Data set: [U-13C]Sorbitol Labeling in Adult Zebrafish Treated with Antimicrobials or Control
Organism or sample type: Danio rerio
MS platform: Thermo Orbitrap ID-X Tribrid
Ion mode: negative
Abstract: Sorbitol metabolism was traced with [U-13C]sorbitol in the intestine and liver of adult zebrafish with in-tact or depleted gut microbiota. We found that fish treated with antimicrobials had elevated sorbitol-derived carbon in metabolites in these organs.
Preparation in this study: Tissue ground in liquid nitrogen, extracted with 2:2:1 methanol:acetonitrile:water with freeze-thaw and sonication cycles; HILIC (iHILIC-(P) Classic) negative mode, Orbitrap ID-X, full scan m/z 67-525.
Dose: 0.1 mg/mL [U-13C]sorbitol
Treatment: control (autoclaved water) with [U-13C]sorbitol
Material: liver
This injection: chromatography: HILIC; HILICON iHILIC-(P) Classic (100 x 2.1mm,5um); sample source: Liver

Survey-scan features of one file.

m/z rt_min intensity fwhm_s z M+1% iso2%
125.900 15.11 3.8e4 12 - - -
151.043 15.11 2.9e3 12 - - -
75.009 15.12 1.0e4 76 - - -
174.951 15.14 9.2e3 4 - - -
174.949 15.15 5.5e3 3 - - -
101.025 15.15 4.2e3 5 - - -
174.968 15.15 4.1e3 7 - - -
130.060 15.15 3.1e3 14 - - -
125.900 15.17 4.0e4 3 - - -
88.041 15.17 3.5e3 5 - - -
173.423 15.17 3.1e3 4 - - -
182.989 15.18 1.1e5 60 - - -
173.104 15.18 2.2e4 14 - - -
156.991 15.18 1.7e4 72 - - -
174.991 15.18 3.6e3 7 - - -
82.041 15.18 3.4e3 5 - - -
191.019 15.19 7.5e3 11 - - -
87.009 15.21 3.7e3 5 - - -
117.020 15.23 4.3e3 5 - - -
121.031 15.23 4.2e3 14 - - -
78.959 15.24 3.5e4 5 - - -
83.025 15.26 2.4e4 75 1 3 -
121.031 15.27 5.6e3 5 - - -
87.003 15.27 3.4e3 22 - - -
78.959 15.29 3.3e4 2 - - -
99.007 15.29 4.4e3 2 - - -
120.038 15.30 1.5e4 9 - - -
243.011 15.31 3.6e3 8 - - -
118.993 15.32 1.6e4 71 - - -
89.025 15.34 1.2e5 3 1 1 -
131.994 15.34 3.9e3 8 - - -
174.991 15.34 3.6e3 10 - - -
78.959 15.35 2.8e4 7 - - -
155.002 15.36 8.8e4 109 - - -
68.996 15.37 4.4e4 74 - - -
141.013 15.37 3.2e3 4 - - -
82.041 15.37 3.0e3 6 - - -
174.952 15.38 1.8e4 10 - - -
88.041 15.38 4.6e3 6 - - -
125.900 15.39 3.9e4 11 - - -
112.052 15.39 1.1e4 85 - - -
141.013 15.39 3.4e3 9 - - -
173.424 15.40 3.1e3 6 - - -
102.056 15.40 2.9e3 13 - - -
112.999 15.42 6.8e3 4 - - -
142.020 15.43 2.2e4 44 - - -
127.898 15.43 3.0e3 7 - - -
174.951 15.45 8.5e3 9 - - -
272.926 15.45 3.9e3 7 - - -
96.970 15.46 2.9e4 37 - - -
78.958 15.46 4.0e3 7 - - -
125.900 15.47 3.6e4 5 1 2 -
176.935 15.47 4.9e3 128 - - -
243.011 15.47 4.7e3 7 - - -
145.050 15.47 3.0e3 10 - - -
125.900 15.50 3.9e4 2 1 2 -
120.038 15.50 1.4e4 11 - - -
78.959 15.51 3.5e4 8 - - -
125.900 15.53 3.9e4 7 - - -
68.996 15.53 3.5e4 4 - - -
122.025 15.53 3.1e3 45 - - -
112.983 15.53 2.8e3 3 - - -
89.025 15.55 1.2e5 4 - - -
112.052 15.56 5.4e3 3 1 10 -
134.866 15.56 3.2e3 10 - - -
127.898 15.57 3.3e3 2 - - -
174.951 15.58 7.5e3 5 - - -
278.943 15.58 5.7e3 5 - - -
115.041 15.58 4.8e3 8 - - -
174.968 15.58 3.2e3 15 - - -
68.996 15.60 4.0e4 2 - - -
248.975 15.60 3.0e3 2 - - -
125.900 15.61 3.4e4 7 - - -
141.013 15.61 3.7e3 4 - - -
124.041 15.61 3.0e3 4 - - -
118.993 15.62 1.3e4 15 - - -
174.950 15.62 7.0e3 8 - - -
147.030 15.63 3.3e3 31 - - -
127.898 15.64 3.7e3 4 - - -
173.423 15.64 3.1e3 17 - - -
142.020 15.66 1.9e4 36 - - -
82.041 15.66 4.7e3 4 - - -
121.031 15.67 6.1e3 19 - - -
78.958 15.67 3.7e3 4 - - -
99.007 15.68 5.3e3 6 - - -
120.038 15.70 1.8e4 5 - - -
256.904 15.70 3.6e3 7 - - -
78.959 15.71 3.6e4 13 - - -
130.087 15.73 2.1e4 37 - - -
174.952 15.74 1.6e4 2 - - -
135.045 15.74 3.0e3 11 - - -
131.036 15.74 2.9e3 4 - - -
123.988 15.75 3.4e3 15 - - -
78.959 15.76 3.0e4 2 - - -
117.020 15.76 3.7e3 3 - - -
127.015 15.76 3.6e3 4 - - -
155.002 15.78 8.7e4 5 - - -
174.952 15.78 1.8e4 7 - - -
201.027 15.78 5.6e3 5 - - -
99.007 15.78 4.2e3 2 - - -
